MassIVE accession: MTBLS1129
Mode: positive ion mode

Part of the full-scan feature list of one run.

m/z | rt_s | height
596.324 | 145 | 1.0e4
341.908 | 145 | 7.4e3
450.552 | 145 | 6.2e3
390.186 | 145 | 6.2e3
132.102 | 145 | 5.7e3
674.824 | 145 | 4.9e3
466.924 | 145 | 4.9e3
476.196 | 145 | 1.8e4
332.172 | 145 | 1.1e4
455.210 | 145 | 1.0e4
468.208 | 145 | 7.9e3
332.426 | 145 | 7.0e3
362.192 | 145 | 5.7e3
676.085 | 145 | 5.1e3
231.169 | 145 | 4.8e3
495.172 | 145 | 4.6e3
317.802 | 146 | 1.1e4
464.903 | 146 | 8.5e3
676.334 | 146 | 8.1e3
558.284 | 146 | 6.6e3
468.213 | 146 | 6.4e3
477.213 | 146 | 6.4e3
491.590 | 146 | 5.6e3
318.132 | 146 | 5.5e3
461.570 | 146 | 4.8e3
558.034 | 146 | 4.8e3
160.075 | 146 | 1.7e4
336.458 | 146 | 1.2e4
572.290 | 146 | 8.2e3
178.086 | 146 | 7.9e3
504.184 | 146 | 6.6e3
550.253 | 146 | 5.9e3
429.721 | 146 | 5.2e3
379.487 | 146 | 4.9e3
236.999 | 146 | 4.3e3
283.175 | 146 | 2.1e4
375.223 | 146 | 6.4e3
366.844 | 146 | 6.1e3
321.128 | 146 | 5.1e3
381.610 | 147 | 1.1e4
513.265 | 147 | 9.9e3
341.630 | 147 | 5.2e3
373.624 | 147 | 4.9e3
354.647 | 147 | 4.7e3
389.204 | 147 | 4.6e3
174.056 | 147 | 4.6e3
466.774 | 147 | 4.1e3
220.132 | 147 | 2.2e4
357.145 | 147 | 1.6e4
675.328 | 147 | 1.5e4
504.937 | 147 | 1.2e4
703.362 | 147 | 8.6e3
586.285 | 147 | 6.4e3
619.260 | 147 | 5.6e3
391.196 | 147 | 4.1e3
359.228 | 147 | 1.1e4
316.210 | 147 | 7.1e3
586.294 | 147 | 6.1e3
406.557 | 148 | 6.1e3
622.319 | 148 | 5.0e3
167.551 | 148 | 4.5e3
126.992 | 148 | 4.5e3
147.035 | 148 | 4.2e3
460.506 | 148 | 4.1e3
447.525 | 148 | 3.0e4
335.896 | 148 | 1.1e4
336.144 | 148 | 7.5e3
670.781 | 148 | 7.0e3
328.701 | 148 | 6.7e3
442.200 | 148 | 6.2e3
414.231 | 148 | 5.2e3
346.232 | 148 | 4.7e3
662.796 | 148 | 4.1e3
408.172 | 148 | 4.1e3
437.731 | 148 | 1.6e4
506.270 | 148 | 1.2e4
506.520 | 148 | 1.0e4
488.285 | 148 | 9.4e3
417.246 | 148 | 8.1e3
443.687 | 148 | 6.0e3
617.326 | 148 | 6.0e3
516.245 | 148 | 4.6e3
304.160 | 148 | 4.4e3
405.414 | 148 | 4.1e3
471.206 | 149 | 1.7e4
687.823 | 149 | 1.2e4
455.230 | 149 | 7.1e3
353.654 | 149 | 6.4e3
272.936 | 149 | 6.2e3
317.493 | 149 | 5.5e3
353.907 | 149 | 5.4e3
691.368 | 149 | 4.6e3
319.136 | 149 | 4.6e3
461.246 | 149 | 9.6e3
430.886 | 149 | 4.7e3
490.209 | 149 | 1.1e4
301.120 | 149 | 8.0e3
424.897 | 149 | 4.4e3
607.323 | 149 | 4.2e3
481.244 | 149 | 1.3e4
505.266 | 149 | 1.1e4
715.831 | 149 | 1.1e4
505.595 | 149 | 7.8e3
575.249 | 149 | 5.4e3
367.912 | 149 | 5.3e3
232.930 | 149 | 5.2e3
384.771 | 149 | 5.2e3
514.918 | 149 | 5.1e3
333.820 | 149 | 4.9e3
520.241 | 150 | 3.1e4
760.882 | 150 | 2.1e4
174.021 | 150 | 1.9e4
522.289 | 150 | 1.4e4
779.855 | 150 | 1.2e4
771.875 | 150 | 8.0e3
532.894 | 150 | 6.1e3
507.596 | 150 | 4.9e3
252.094 | 150 | 6.4e3
399.917 | 150 | 4.0e3
451.749 | 151 | 1.8e4
585.373 | 151 | 7.5e3
344.180 | 151 | 7.0e3
316.054 | 151 | 2.3e4
198.939 | 151 | 1.7e4
407.213 | 151 | 1.2e4
120.080 | 151 | 8.5e3
280.094 | 151 | 8.4e3
273.953 | 151 | 7.7e3
337.200 | 151 | 5.1e3
364.186 | 151 | 2.2e4
597.642 | 151 | 4.3e3
402.415 | 152 | 2.7e4
388.684 | 152 | 2.4e4
617.325 | 152 | 2.3e4
393.431 | 152 | 2.2e4
795.330 | 152 | 1.6e4
765.651 | 152 | 1.2e4
504.583 | 152 | 1.1e4
622.295 | 152 | 1.1e4
314.341 | 152 | 9.9e3
745.377 | 152 | 9.7e3
411.650 | 152 | 8.9e3
304.160 | 152 | 8.8e3
814.310 | 152 | 7.8e3
543.539 | 152 | 7.5e3
688.364 | 152 | 7.2e3
528.224 | 152 | 6.9e3
913.408 | 152 | 6.6e3
411.900 | 152 | 6.3e3
806.317 | 152 | 6.2e3
537.884 | 152 | 6.1e3
787.343 | 152 | 6.0e3
383.193 | 152 | 5.5e3
406.157 | 152 | 5.3e3
568.539 | 152 | 4.1e3
490.210 | 152 | 2.9e4
488.285 | 152 | 2.7e4
761.310 | 152 | 2.4e4
388.935 | 152 | 2.3e4
400.132 | 152 | 2.2e4
530.557 | 152 | 2.2e4
803.313 | 152 | 2.0e4
417.244 | 152 | 1.8e4
528.558 | 152 | 1.5e4
548.530 | 152 | 1.4e4
295.128 | 152 | 1.2e4
396.670 | 152 | 1.2e4
842.372 | 152 | 1.1e4
381.159 | 152 | 9.6e3
541.204 | 152 | 9.2e3
398.421 | 152 | 9.0e3
522.234 | 152 | 8.8e3
314.545 | 152 | 7.4e3
525.566 | 152 | 6.2e3
470.724 | 152 | 4.6e3
409.524 | 152 | 3.0e4
521.270 | 152 | 2.1e4
613.779 | 152 | 1.5e4
304.822 | 152 | 9.7e3
397.077 | 152 | 9.6e3
874.495 | 152 | 9.2e3
279.092 | 152 | 8.0e3
463.755 | 152 | 7.6e3
605.793 | 152 | 6.7e3
448.745 | 152 | 5.2e3
520.587 | 152 | 5.1e3
597.315 | 152 | 4.8e3
596.315 | 152 | 4.4e3
918.466 | 152 | 4.2e3
588.776 | 153 | 2.4e4
588.528 | 153 | 1.9e4
437.753 | 153 | 1.9e4
690.882 | 153 | 1.5e4
307.393 | 153 | 1.3e4
784.695 | 153 | 1.1e4
307.644 | 153 | 1.1e4
263.138 | 153 | 7.3e3
820.904 | 153 | 6.5e3
598.516 | 153 | 6.0e3
442.259 | 153 | 5.1e3
471.220 | 153 | 4.7e3
473.574 | 153 | 9.4e3
355.434 | 153 | 7.6e3
560.252 | 153 | 6.4e3
355.686 | 153 | 6.3e3
596.823 | 153 | 5.8e3
441.915 | 153 | 5.6e3
327.200 | 153 | 2.8e4
598.267 | 153 | 5.6e3
333.800 | 154 | 1.2e4
603.308 | 154 | 1.1e4
555.916 | 154 | 4.3e3
365.159 | 154 | 4.3e3
378.490 | 154 | 2.4e4
359.151 | 154 | 1.6e4
381.673 | 154 | 1.1e4
390.805 | 154 | 1.0e4
500.193 | 154 | 9.6e3
538.223 | 154 | 8.6e3
371.801 | 154 | 4.2e3
510.242 | 154 | 4.1e3
566.733 | 154 | 2.2e4
464.576 | 154 | 1.3e4
391.190 | 154 | 9.6e3
558.749 | 154 | 8.7e3
476.560 | 154 | 6.4e3
743.426 | 154 | 6.3e3
372.831 | 154 | 6.0e3
585.703 | 154 | 5.2e3
570.266 | 154 | 4.9e3
236.999 | 154 | 4.6e3
577.721 | 154 | 4.1e3
340.820 | 155 | 2.8e4
510.725 | 155 | 1.4e4
358.197 | 155 | 1.3e4
695.358 | 155 | 1.2e4
526.294 | 155 | 1.0e4
526.044 | 155 | 9.2e3
543.316 | 155 | 7.5e3
474.248 | 155 | 6.3e3
474.497 | 155 | 5.6e3
632.324 | 155 | 4.0e3
391.194 | 155 | 9.0e3
261.130 | 155 | 5.3e3
403.197 | 155 | 4.7e3
386.729 | 155 | 6.0e3
612.980 | 155 | 4.6e3
246.167 | 155 | 4.3e3
443.258 | 155 | 4.2e3
594.270 | 155 | 4.1e3
414.484 | 155 | 4.1e3
401.837 | 156 | 1.8e4
461.268 | 156 | 8.4e3
459.989 | 156 | 8.3e3
460.238 | 156 | 6.9e3
432.254 | 156 | 5.0e3
471.595 | 156 | 4.3e3
710.370 | 156 | 1.6e4
475.205 | 156 | 1.4e4
612.309 | 156 | 7.4e3
602.248 | 156 | 6.8e3
467.218 | 156 | 5.3e3
554.770 | 156 | 4.1e3
828.091 | 156 | 2.9e4
828.425 | 156 | 2.1e4
827.920 | 156 | 2.1e4
621.322 | 156 | 1.3e4
709.652 | 156 | 1.2e4
621.447 | 156 | 1.2e4
621.573 | 156 | 1.1e4
710.509 | 156 | 1.0e4
449.746 | 156 | 1.0e4
621.199 | 156 | 9.8e3
317.475 | 156 | 9.3e3
827.763 | 156 | 8.8e3
993.700 | 156 | 7.3e3
993.501 | 156 | 7.0e3
993.297 | 156 | 6.2e3
834.241 | 156 | 5.0e3
715.354 | 156 | 4.7e3
834.748 | 156 | 4.6e3
621.821 | 156 | 4.2e3
911.452 | 156 | 4.1e3
448.192 | 156 | 1.8e4
827.754 | 156 | 8.6e3
834.414 | 156 | 6.4e3
671.775 | 156 | 5.9e3
993.901 | 156 | 5.7e3
642.482 | 156 | 5.2e3
749.393 | 156 | 5.0e3
642.338 | 156 | 4.9e3
715.504 | 156 | 4.9e3
516.289 | 156 | 4.3e3
406.676 | 157 | 1.9e4
573.756 | 157 | 1.3e4
395.489 | 157 | 8.1e3
460.837 | 157 | 4.3e3
605.332 | 157 | 2.9e4
774.398 | 157 | 2.6e4
403.892 | 157 | 2.3e4
605.828 | 157 | 1.8e4
745.417 | 157 | 1.7e4
387.703 | 157 | 1.3e4
416.542 | 157 | 9.3e3
392.187 | 157 | 8.9e3
608.308 | 157 | 8.7e3
271.454 | 157 | 8.1e3
373.213 | 157 | 7.4e3
512.905 | 157 | 5.3e3
399.521 | 157 | 5.3e3
357.139 | 157 | 5.2e3
425.648 | 157 | 4.3e3
397.889 | 157 | 1.1e4
609.279 | 157 | 1.1e4
417.199 | 157 | 6.5e3
257.979 | 157 | 5.0e3
312.660 | 157 | 4.9e3
442.591 | 157 | 4.6e3
218.977 | 157 | 4.4e3
419.168 | 157 | 4.3e3
763.345 | 157 | 4.1e3
383.897 | 158 | 2.5e4
575.341 | 158 | 1.5e4
538.291 | 158 | 7.4e3
586.331 | 158 | 6.6e3
637.788 | 158 | 6.4e3
338.157 | 158 | 5.7e3
634.324 | 158 | 5.0e3
678.301 | 158 | 4.7e3
126.990 | 158 | 4.4e3
597.316 | 158 | 4.2e3
476.242 | 158 | 7.2e3
475.993 | 158 | 6.9e3
500.599 | 158 | 5.8e3
118.065 | 158 | 4.9e3
733.843 | 158 | 4.5e3
725.400 | 158 | 1.7e4
363.207 | 158 | 1.3e4
661.263 | 158 | 6.5e3
736.388 | 158 | 5.5e3
218.151 | 158 | 4.9e3
483.936 | 159 | 1.5e4
363.457 | 159 | 1.0e4
699.219 | 159 | 6.9e3
494.773 | 159 | 6.7e3
562.611 | 159 | 6.7e3
683.246 | 159 | 6.1e3
342.119 | 159 | 5.5e3
501.181 | 159 | 4.9e3
390.609 | 159 | 4.1e3
332.218 | 159 | 1.2e4
588.331 | 159 | 1.1e4
369.085 | 159 | 9.0e3
201.122 | 159 | 7.7e3
458.253 | 159 | 5.5e3
572.219 | 159 | 4.9e3
390.803 | 159 | 4.8e3
313.644 | 159 | 4.7e3
446.263 | 159 | 4.4e3
305.166 | 159 | 9.4e3
599.288 | 159 | 8.2e3
399.860 | 159 | 8.2e3
540.748 | 159 | 4.4e3
388.254 | 160 | 3.1e4
371.228 | 160 | 1.9e4
519.765 | 160 | 9.6e3
389.253 | 160 | 6.2e3
386.871 | 160 | 5.5e3
325.206 | 160 | 4.9e3
695.991 | 160 | 6.9e3
544.776 | 160 | 5.4e3
667.091 | 160 | 1.5e4
465.233 | 160 | 1.3e4
483.847 | 160 | 7.0e3
667.593 | 160 | 5.6e3
699.606 | 160 | 5.5e3
273.958 | 160 | 5.2e3
465.872 | 160 | 5.0e3
353.652 | 161 | 1.6e4
706.292 | 161 | 1.4e4
353.902 | 161 | 1.2e4
666.846 | 161 | 9.6e3
533.290 | 161 | 8.4e3
698.307 | 161 | 8.3e3
458.551 | 161 | 5.7e3
236.995 | 161 | 4.2e3
377.142 | 161 | 5.8e3
273.955 | 161 | 5.6e3
427.194 | 161 | 4.3e3
573.271 | 161 | 4.3e3
474.258 | 161 | 4.1e3
814.916 | 161 | 2.2e4
556.265 | 161 | 2.0e4
537.612 | 161 | 1.1e4
272.186 | 161 | 1.1e4
672.350 | 161 | 8.2e3
418.202 | 161 | 6.0e3
568.914 | 161 | 4.5e3
833.890 | 161 | 4.5e3
399.125 | 161 | 4.5e3
